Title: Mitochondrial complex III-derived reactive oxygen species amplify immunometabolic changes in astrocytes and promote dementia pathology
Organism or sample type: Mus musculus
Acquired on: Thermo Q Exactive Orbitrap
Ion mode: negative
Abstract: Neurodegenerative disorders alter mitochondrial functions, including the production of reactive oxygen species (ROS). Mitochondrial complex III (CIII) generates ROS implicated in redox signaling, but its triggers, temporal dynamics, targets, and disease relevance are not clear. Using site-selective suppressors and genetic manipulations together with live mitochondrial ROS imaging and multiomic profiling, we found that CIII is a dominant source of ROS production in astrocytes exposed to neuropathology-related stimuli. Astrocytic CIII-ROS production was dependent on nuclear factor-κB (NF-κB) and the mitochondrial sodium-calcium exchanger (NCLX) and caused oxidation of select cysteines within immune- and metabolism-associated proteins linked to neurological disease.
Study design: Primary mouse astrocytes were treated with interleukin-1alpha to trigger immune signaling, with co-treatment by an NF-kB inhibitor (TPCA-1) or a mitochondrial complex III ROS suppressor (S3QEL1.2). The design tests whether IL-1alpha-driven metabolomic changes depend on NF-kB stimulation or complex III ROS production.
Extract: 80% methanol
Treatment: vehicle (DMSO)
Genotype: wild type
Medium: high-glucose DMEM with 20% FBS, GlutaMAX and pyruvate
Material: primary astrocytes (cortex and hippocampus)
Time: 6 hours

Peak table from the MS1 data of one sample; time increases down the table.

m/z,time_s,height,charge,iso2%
182.057,37,6.1e4,-,-
195.067,37,5.8e4,-,-
93.009,37,5.6e4,-,-
102.010,37,5.1e4,-,-
340.924,42,5.8e4,-,-
316.890,42,3.9e4,-,-
164.978,43,3.2e4,-,-
258.920,45,4.8e4,-,-
198.954,50,4.0e4,-,-
276.931,55,5.3e4,-,-
147.030,61,5.2e4,-,-
162.960,64,4.4e4,-,-
147.030,69,5.4e4,-,-
188.939,73,4.5e4,-,-
121.944,79,3.4e4,-,-
246.981,80,9.4e4,-,-
222.936,80,3.2e4,-,-
286.973,85,4.4e4,-,-
118.969,89,4.2e4,-,-
204.970,91,1.7e5,-,-
116.972,91,1.2e5,-,-
117.004,91,4.9e4,-,-
204.913,91,3.6e4,-,-
199.007,92,3.8e4,-,-
283.028,93,3.0e4,-,-
143.991,95,9.1e4,-,-
270.942,96,5.9e4,-,-
220.944,96,3.8e4,-,-
107.036,101,2.0e5,-,-
121.052,101,1.6e5,-,-
136.051,101,1.6e5,-,-
163.062,101,1.1e5,-,-
134.072,101,7.1e4,-,-
169.834,101,7.0e4,-,-
138.067,101,6.6e4,-,-
167.836,101,5.3e4,-,-
108.057,101,4.4e4,-,-
166.062,101,4.2e4,-,-
171.831,101,3.1e4,-,-
817.502,103,7.2e4,1,-
843.515,103,5.6e4,1,-
819.517,103,4.8e4,1,-
841.502,103,4.4e4,1,-
845.532,103,4.0e4,1,-
132.868,103,3.4e4,-,-
867.518,103,3.3e4,-,-
655.421,104,1.7e5,1,-
305.179,104,1.3e5,-,-
915.598,104,8.2e4,1,-
589.414,104,6.3e4,-,-
695.311,104,5.5e4,-,-
485.068,104,4.8e4,-,-
795.518,104,4.0e4,-,-
605.409,104,3.7e4,-,-
489.277,104,3.5e4,-,-
132.057,105,4.2e5,-,-
473.282,105,3.7e5,1,-
148.051,105,1.8e5,-,-
171.067,105,1.7e5,-,-
133.052,105,1.6e5,-,-
173.083,105,1.6e5,-,-
159.067,105,1.4e5,-,-
120.057,105,1.3e5,-,-
175.062,105,1.2e5,-,-
147.067,105,1.2e5,-,-
134.036,105,1.2e5,-,-
150.067,105,1.1e5,-,-
842.551,105,1.1e5,1,28
200.094,105,9.9e4,-,-
186.078,105,9.8e4,-,-
146.072,105,8.8e4,-,-
189.078,105,8.4e4,-,-
130.041,105,8.2e4,-,-
162.067,105,8.0e4,-,-
198.078,105,8.0e4,-,-
133.041,105,7.1e4,-,-
144.056,105,7.0e4,-,-
213.089,105,6.5e4,-,-
212.094,105,6.1e4,-,-
201.078,105,5.9e4,-,-
216.088,105,5.6e4,-,-
121.041,105,5.3e4,-,-
187.062,105,5.2e4,-,-
107.025,105,4.9e4,-,-
870.579,105,4.9e4,1,-
174.078,105,4.8e4,-,-
214.073,105,4.7e4,-,-
215.104,105,4.6e4,-,-
190.073,105,4.5e4,-,-
178.062,105,4.4e4,-,-
211.073,105,3.9e4,-,-
718.314,105,3.9e4,-,-
164.083,105,3.6e4,-,-
888.574,105,3.3e4,-,-
774.539,105,3.2e4,-,-
844.606,106,1.9e5,1,23
892.606,106,8.9e4,1,-
868.568,106,8.0e4,1,-
135.067,106,6.7e4,-,-
149.009,106,6.3e4,-,-
